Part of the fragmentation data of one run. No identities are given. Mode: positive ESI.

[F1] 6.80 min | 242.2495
85.0846;5
85.1049;10
113.1322;5
149.0533;8
178.0607;12
186.1066;7
209.1164;7
242.2516;100

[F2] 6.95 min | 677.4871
119.0860;7
123.0885;7
127.1461;7
178.9711;6
184.0780;33
185.0785;15
249.2559;6
264.2688;7
265.2735;7
267.2636;5
342.9614;8
386.2718;9
521.5262;11
536.5495;8
538.5228;49
539.5319;25
549.2420;6
605.0249;5
631.9128;7
634.2297;7
675.5367;7
677.4865;100

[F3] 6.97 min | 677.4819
85.0644;7
116.0077;7
174.0164;10
184.0396;12
184.0750;16
214.9469;7
220.1390;8
222.0718;7
228.9501;7
326.3112;7
402.2482;7
536.5400;7
537.3203;6
537.4867;9
538.4791;7
538.5182;32
555.2579;7
587.4321;7
619.0146;7
626.0508;7
675.5506;12
677.4769;100

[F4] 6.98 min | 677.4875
117.0931;6
146.0534;6
152.1324;7
154.0608;6
184.0720;22
273.0696;6
306.2749;6
313.1366;7
367.2007;18
375.1859;6
425.1560;15
461.3631;8
493.3558;9
520.5162;6
536.4850;8
536.5390;13
537.4931;29
538.5195;37
539.5276;7
634.9492;6
636.5054;7
677.4863;100

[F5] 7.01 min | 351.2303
95.0197;100
95.0839;48
121.0608;89
132.9927;39
137.0305;46
139.1079;48
142.0706;54
147.0845;39
158.9680;52
165.1610;48
179.1082;52
185.0033;59
199.1514;46
242.2067;54
247.1261;46
251.1686;48
311.1926;61
327.1704;43
331.1969;72
331.2944;46
343.3057;74

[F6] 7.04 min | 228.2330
83.0797;5
84.0814;7
90.9735;7
97.0895;10
130.9640;6
133.0995;7
151.1070;15
158.9542;8
173.1339;10
210.2046;6
228.2354;100

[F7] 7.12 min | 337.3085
109.1029;40
142.9836;33
189.0099;32
233.0777;32
243.0866;56
292.2609;100
335.1473;35
337.3090;86

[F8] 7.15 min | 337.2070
80.0374;33
130.9829;29
132.9988;49
140.9885;44
157.0199;41
164.9809;35
177.0170;31
183.0306;64
184.9867;34
199.0289;61
203.0483;42
207.1300;44
217.0302;29
223.0968;29
229.0400;35
253.0752;34
292.2650;100
293.2195;33
293.2773;31
321.2180;27
322.2320;27
335.1692;35

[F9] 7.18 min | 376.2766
83.0843;32
95.0859;35
111.1208;41
130.9988;27
181.0107;29
191.1499;42
197.1400;33
223.0467;27
254.2640;42
264.9316;27
265.2597;76
321.2378;41
335.1642;48
337.2245;86
339.2187;77
359.2691;26
360.3536;27
374.2122;42
376.2747;100

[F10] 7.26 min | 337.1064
164.1098;4
192.0506;6
234.1113;8
252.0807;5
268.0874;4
268.1303;4
269.1111;6
279.2331;5
290.9095;4
335.1865;6
337.1102;100

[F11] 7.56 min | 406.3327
80.9485;3
131.0878;3
147.1031;4
171.1551;2
172.9240;4
184.0758;5
195.1239;2
224.1703;4
236.1637;2
250.1737;3
251.0838;4
309.1701;3
311.0817;2
317.2030;3
327.7953;2
339.2271;11
340.2235;4
357.1725;2
357.2284;4
360.3302;14
361.3349;6
406.3346;100

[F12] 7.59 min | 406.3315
85.0504;6
101.0697;8
184.0773;18
203.0568;7
215.9577;6
221.2454;10
224.1625;5
264.2820;8
309.9615;6
321.2176;7
338.1127;8
339.2034;5
343.1476;5
345.2299;6
357.1920;6
357.2355;19
358.2356;6
360.2521;6
360.3314;12
363.3014;8
391.7861;10
406.3307;100

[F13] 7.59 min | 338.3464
85.1036;59
126.0992;53
128.1043;71
152.9991;62
164.9989;71
167.0119;100
169.0742;71
264.1580;53
297.1423;50
303.3140;47
318.3000;100
322.2736;62

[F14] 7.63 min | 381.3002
109.1021;6
145.0175;5
181.0518;7
182.9956;5
189.0061;5
192.1461;6
199.0555;5
205.0212;4
207.0547;5
209.0596;4
215.0486;5
337.1729;6
339.1525;5
339.1871;15
341.0619;5
341.1773;11
357.1942;25
358.2028;6
359.1906;5
379.1334;6
379.3419;5
381.3050;100

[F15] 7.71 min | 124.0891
75.9428;4
102.9502;3
116.9704;4
124.0867;100

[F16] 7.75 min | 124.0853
83.0622;7
84.9468;4
99.0566;4
115.9630;3
116.9756;5
124.0874;100

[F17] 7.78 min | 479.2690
90.9782;11
153.0891;9
184.8884;8
203.8107;7
209.1543;7
232.9895;7
267.1455;7
310.2299;9
310.3148;8
340.1185;7
341.2932;11
343.2214;10
364.9733;7
433.7882;7
457.7784;8
458.2182;19
460.2475;10
471.3285;8
473.7842;7
477.2493;12
477.2841;7
479.2717;100

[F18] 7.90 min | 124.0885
83.0605;5
115.9665;6
116.9533;3
124.0862;100

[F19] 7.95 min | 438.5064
80.9452;5
91.9801;9
200.9473;8
229.0435;7
237.2274;5
323.0176;6
342.3028;8
349.2142;5
373.2716;9
406.1971;8
413.2882;10
419.1906;6
422.4131;10
436.2105;6
436.4057;5
438.5025;100

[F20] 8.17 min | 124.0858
115.9625;5
118.9620;3
124.0876;100

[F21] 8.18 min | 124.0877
74.9346;2
83.0581;2
116.9426;2
124.0864;100

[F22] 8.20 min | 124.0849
83.0603;3
115.9642;5
121.0747;3
124.0878;100

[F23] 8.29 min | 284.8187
80.9461;100
85.1009;51
152.1511;71
158.0227;49
163.1356;42
200.9604;47
208.8870;58
213.1866;53
221.8734;36
224.1109;47
225.9406;53
228.8941;80
230.8683;62
240.2681;53
243.1527;73
243.8863;49
261.8940;58
281.9007;47

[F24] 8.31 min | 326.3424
85.0990;5
90.9743;17
97.0640;9
111.0474;5
153.0995;10
158.9650;14
183.2062;10
186.2247;7
187.0568;6
210.8835;5
216.8644;6
248.9090;6
261.8973;17
262.8934;9
263.8711;7
271.9081;10
284.2971;13
285.8184;6
286.3018;7
286.9752;6
293.2091;9
326.3454;100

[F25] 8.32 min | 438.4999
150.1189;6
155.0093;5
184.8765;7
185.9000;4
186.8896;4
201.9931;7
218.9193;5
254.1585;5
267.0100;6
267.2861;12
268.8326;11
273.0183;11
284.8158;11
303.1601;5
375.2065;4
375.9186;4
438.5026;100

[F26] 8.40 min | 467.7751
81.0689;52
98.9838;57
121.0844;48
179.9874;41
229.0494;41
230.0533;53
243.2983;47
244.9879;59
264.2550;71
284.8275;100
302.8181;41
322.0138;64
331.7023;45
379.0404;43
383.0228;43
386.7407;52
398.2607;41
420.4160;57
450.7821;72
459.2982;50
465.2430;71
467.7717;88

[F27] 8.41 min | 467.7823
80.9499;68
98.0943;92
155.0078;66
175.1385;71
185.8954;76
202.9821;71
221.2323;68
227.8587;71
229.0423;79
252.8795;87
267.0926;71
284.8197;100
286.8275;95
343.7723;66
352.7893;66
353.8084;97
374.2070;66
387.7421;90
395.7552;71
411.8458;76
450.2825;71
465.1447;79

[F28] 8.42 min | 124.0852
84.0453;2
107.0569;2
116.9708;1
124.0871;100

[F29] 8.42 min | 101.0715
98.0059;10
101.0717;100

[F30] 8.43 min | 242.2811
85.1000;100
90.9738;78
135.0769;39
175.9456;35
177.9806;52
184.8931;59
185.0754;57
198.9847;65
225.1886;63

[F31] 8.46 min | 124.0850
83.0616;2
107.0610;2
124.0868;100

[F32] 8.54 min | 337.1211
80.9479;44
137.1379;75
138.0523;58
191.0289;92
195.0899;72
200.8477;53
201.1392;61
224.2076;89
240.2775;69
289.2517;53
335.2151;100

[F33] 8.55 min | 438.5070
80.9444;4
95.0849;4
151.1063;5
162.8992;3
179.1801;3
198.9588;3
204.0537;6
214.2537;5
216.9298;4
234.8618;3
243.9368;4
246.1456;3
300.2727;6
311.3155;3
323.8190;3
340.9782;3
361.8033;4
377.2525;3
412.2554;3
436.3482;5
436.4625;4
438.5030;100

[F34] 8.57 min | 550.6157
146.1140;35
150.9841;23
184.8958;36
216.0224;43
216.9144;22
248.0908;22
281.3034;31
297.2550;24
298.3491;100
299.3477;62
330.3195;28
351.1299;26
352.8055;24
384.7421;81
457.2651;31
459.7601;32
462.6568;40
485.0152;39
508.1512;23
512.9832;25
533.3051;36
548.0413;26

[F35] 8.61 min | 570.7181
81.0302;7
133.0988;6
158.9668;8
164.9172;6
184.8871;15
195.8314;8
200.9483;7
231.0701;6
233.0476;8
282.2818;6
283.2881;7
286.8622;7
297.9942;8
300.2897;11
325.1763;7
342.7765;7
362.9298;6
518.0737;9
553.0897;7
566.7892;7
568.5635;26
570.7193;100

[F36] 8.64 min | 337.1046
123.1156;6
132.9874;6
149.9740;6
200.9444;5
213.2358;8
214.0973;8
246.9442;7
253.0747;9
263.8302;8
279.1565;5
290.1362;4
303.3119;5
321.3030;8
334.2371;4
334.8106;7
337.1080;100

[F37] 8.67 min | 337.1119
77.0469;91
154.1718;91
156.1362;70
169.0338;82
184.8955;82
191.1732;100
204.8801;79
290.8933;70
320.3325;73
321.3198;88

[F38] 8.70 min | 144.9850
104.0451;2
117.9778;2
121.9654;100
122.9573;3
122.9726;4
123.9662;5
131.9604;14
144.9828;39

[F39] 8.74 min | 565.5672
158.9579;17
182.1791;13
184.8871;19
185.8877;19
226.9539;16
281.2928;23
282.2792;100
283.2919;15
284.8172;19
300.2860;22
302.8250;17
309.3215;21
310.3138;83
311.3226;17
312.3304;14
313.3206;12
321.8696;12
341.7961;16
352.7993;18
353.2437;12
505.3369;13
563.3874;25

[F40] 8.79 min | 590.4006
233.1747;4
246.2260;3
252.8780;4
255.0983;3
258.8914;3
263.2408;4
273.1879;4
284.8109;5
285.8100;4
303.2080;6
309.3236;3
310.3092;9
343.1621;6
400.9122;5
425.7394;3
552.9905;4
587.3244;4
587.5474;100
588.4099;3
588.5523;43
588.8790;3
590.4026;81

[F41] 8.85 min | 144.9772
99.9478;1
103.9434;3
121.9658;100
123.9643;3
128.9632;3
131.9321;2
131.9621;18

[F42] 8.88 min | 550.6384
82.9446;37
90.9361;40
95.0788;38
140.0645;34
184.8872;53
187.0396;30
190.9006;70
198.9627;33
246.1068;38
270.8478;33
297.2648;33
298.3433;100
299.3482;37
322.1795;32
344.7725;41
406.7306;36
411.1219;33
444.7129;47
516.7347;34
531.1924;41
547.3747;51
547.4955;44

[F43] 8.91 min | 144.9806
102.8622;2
103.0522;2
121.8495;2
121.9669;100
122.9616;2
123.9596;1
124.9648;1
131.9626;17
144.9821;30

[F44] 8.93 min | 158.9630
90.9763;100
98.0586;9
117.9588;14
158.9653;7

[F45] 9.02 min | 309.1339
82.9439;9
99.0780;8
107.9643;7
121.0569;9
140.8997;8
163.0732;8
167.0087;11
184.8904;25
207.1334;6
231.0412;11
240.8471;8
252.8766;7
261.9364;6
309.1302;100

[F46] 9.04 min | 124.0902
83.0591;3
95.0553;1
101.9485;1
108.0428;1
124.0869;100

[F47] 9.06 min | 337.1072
82.9444;6
90.9781;4
117.9584;5
130.0670;6
168.0395;6
169.0267;4
184.8909;5
200.9541;11
222.0071;6
269.8569;6
277.1431;6
290.2280;4
291.0630;3
318.2093;4
320.0896;4
335.0570;6
335.2263;8
337.1080;100

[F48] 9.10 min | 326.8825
90.9760;100
143.1019;6
158.9647;44
159.9735;4
186.8811;5
190.9005;7
190.9753;4
191.0214;5
192.8710;4
207.8183;5
208.9124;4
210.8917;4
243.8900;6
251.2444;4
254.9211;4
260.8606;4
281.9057;5
286.9557;4
302.9208;9
303.8239;4
325.0915;5
325.1732;6

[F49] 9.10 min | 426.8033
80.9488;7
90.9782;100
121.0264;8
176.0825;17
179.0618;6
184.8944;8
190.9040;20
191.0286;8
202.9891;9
218.0406;7
220.1686;12
226.9363;7
257.0197;10
258.8929;14
274.1339;7
284.7778;9
286.8172;8
289.9111;8
310.8279;10
342.2448;9
361.1791;8
364.8226;8

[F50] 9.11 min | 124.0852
82.0601;1
83.0604;2
84.0465;1
84.0846;1
107.0671;1
116.9765;1
124.0870;100

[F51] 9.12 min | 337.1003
80.9456;76
169.0324;100
184.8881;47
213.2480;71
249.1420;36
255.1208;51
264.1682;51
271.1188;44
282.2895;71
291.2436;42
302.8007;42
308.1145;36
335.1939;76
335.2234;80

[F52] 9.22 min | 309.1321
80.9463;6
82.9436;6
106.9518;4
125.1333;5
137.0784;5
140.0692;6
184.8891;12
195.9723;6
226.9527;6
250.9997;6
252.0268;7
252.8771;6
271.0974;5
283.8928;5
307.1582;12
307.1896;5
309.1291;100

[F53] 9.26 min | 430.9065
90.9761;35
133.9758;6
142.9008;5
151.1459;6
158.9636;25
169.0315;6
170.0352;6
172.1274;6
172.9795;6
184.8878;8
190.9040;5
226.9517;100
236.9929;8
294.9413;19
363.1846;6
365.1358;5
388.7726;5
428.2395;11
428.3117;12
429.2924;10
429.3266;8
429.3748;5

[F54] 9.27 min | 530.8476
90.9763;19
158.9649;43
174.0275;6
184.8855;10
190.9017;20
191.9034;6
192.9003;17
192.9247;7
226.9518;100
285.2400;7
294.9515;7
325.0203;5
325.1688;5
326.9072;7
327.2759;5
358.0716;7
362.9206;13
394.9273;6
396.8892;5
468.9843;6
513.3617;6
528.3749;6

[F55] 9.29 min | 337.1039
122.0974;8
165.0800;10
169.0240;7
184.8710;7
184.8949;5
217.1143;6
256.2649;7
268.8135;6
270.0260;5
337.1008;100

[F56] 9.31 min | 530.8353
83.0837;9
90.9757;24
104.9717;7
132.9913;7
158.9640;12
175.0793;9
184.8935;7
192.9036;9
200.8578;8
226.9505;100
258.0031;7
285.0050;8
296.8585;7
314.0141;7
346.7898;8
350.8849;7
359.9726;9
387.1640;7
391.8249;7
397.9283;10
494.7893;9
512.4318;8

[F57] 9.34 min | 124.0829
82.9918;1
83.0611;4
96.1324;1
124.0868;100

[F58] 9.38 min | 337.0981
115.8491;100
135.0007;82
165.9289;41
169.0341;62
174.9908;67
177.1040;41
203.0608;79
208.1008;54
255.0592;46
277.1417;49
335.3063;46

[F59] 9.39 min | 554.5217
127.0322;9
158.9615;11
184.8902;14
184.9848;19
216.9284;20
226.9519;10
227.1836;8
237.9679;8
254.2598;9
264.2707;74
265.2737;11
282.2720;14
283.2794;10
318.2992;11
371.1693;9
518.4971;17
519.4797;9
536.5007;33
537.5100;21
551.3518;16
551.6342;100
552.6416;28

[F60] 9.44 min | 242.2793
107.9662;46
115.9293;40
133.9737;100
158.0747;42
177.1657;52
199.1232;46
230.8970;33

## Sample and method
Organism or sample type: Homo sapiens
Mass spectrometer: impact
Clinical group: healthy
Material: feces
Extract: ethanol-water (9:1)
Time: day 2
Method: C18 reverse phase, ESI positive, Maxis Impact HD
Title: Malawi Legume Study
Repository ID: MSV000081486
